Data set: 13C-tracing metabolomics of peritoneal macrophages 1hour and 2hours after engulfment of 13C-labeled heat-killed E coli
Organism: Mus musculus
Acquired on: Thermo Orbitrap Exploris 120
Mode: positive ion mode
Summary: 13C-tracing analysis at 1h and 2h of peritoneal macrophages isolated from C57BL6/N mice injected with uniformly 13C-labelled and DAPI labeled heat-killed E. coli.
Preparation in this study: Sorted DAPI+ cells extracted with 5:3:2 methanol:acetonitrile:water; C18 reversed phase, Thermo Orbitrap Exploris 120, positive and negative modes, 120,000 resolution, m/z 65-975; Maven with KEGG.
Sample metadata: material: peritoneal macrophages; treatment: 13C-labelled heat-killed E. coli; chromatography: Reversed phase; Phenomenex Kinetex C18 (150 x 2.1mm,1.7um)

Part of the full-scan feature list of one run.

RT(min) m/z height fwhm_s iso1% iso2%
2.37 504.270 4.6e4 2 - -
2.37 777.562 4.0e4 3 - -
2.38 558.319 5.3e5 2 35 8
2.38 440.358 4.7e5 2 32 -
2.38 279.159 4.3e5 2 21 -
2.38 445.314 2.1e5 1 - -
2.38 482.288 2.0e5 3 31 -
2.38 149.023 1.9e5 2 - -
2.38 580.301 1.1e5 2 - -
2.38 768.492 1.1e5 22 - -
2.38 706.497 9.5e4 11 - -
2.38 508.473 8.2e4 8 - -
2.38 559.518 7.2e4 5 - -
2.38 206.167 5.1e4 2 - -
2.38 836.544 4.7e4 4 - -
2.38 142.991 4.2e4 2 - -
2.38 396.332 5.7e5 1 17 -
2.38 401.287 3.7e5 2 28 -
2.38 510.488 2.7e5 12 - -
2.38 430.389 2.5e5 3 21 -
2.38 488.416 2.4e5 6 - -
2.38 834.603 1.7e5 36 - -
2.38 796.585 1.4e5 35 61 -
2.38 144.113 5.9e4 2 - -
2.38 135.079 5.6e4 4 - -
2.38 754.061 5.6e4 18 - -
2.38 379.305 5.3e4 1 - -
2.38 774.636 4.2e4 7 - -
2.38 86.097 4.1e4 2 - -
2.38 352.306 5.3e5 2 19 -
2.38 357.261 5.3e5 2 19 -
2.38 335.279 2.4e5 2 22 -
2.38 152.118 2.1e5 2 - -
2.38 192.124 1.7e5 13 - -
2.38 336.311 8.7e4 2 - -
2.38 339.208 8.7e4 1 - -
2.38 537.536 5.7e4 11 - -
2.38 83.838 4.3e4 24 - -
2.39 313.235 6.9e5 2 19 -
2.39 808.585 6.2e5 39 - -
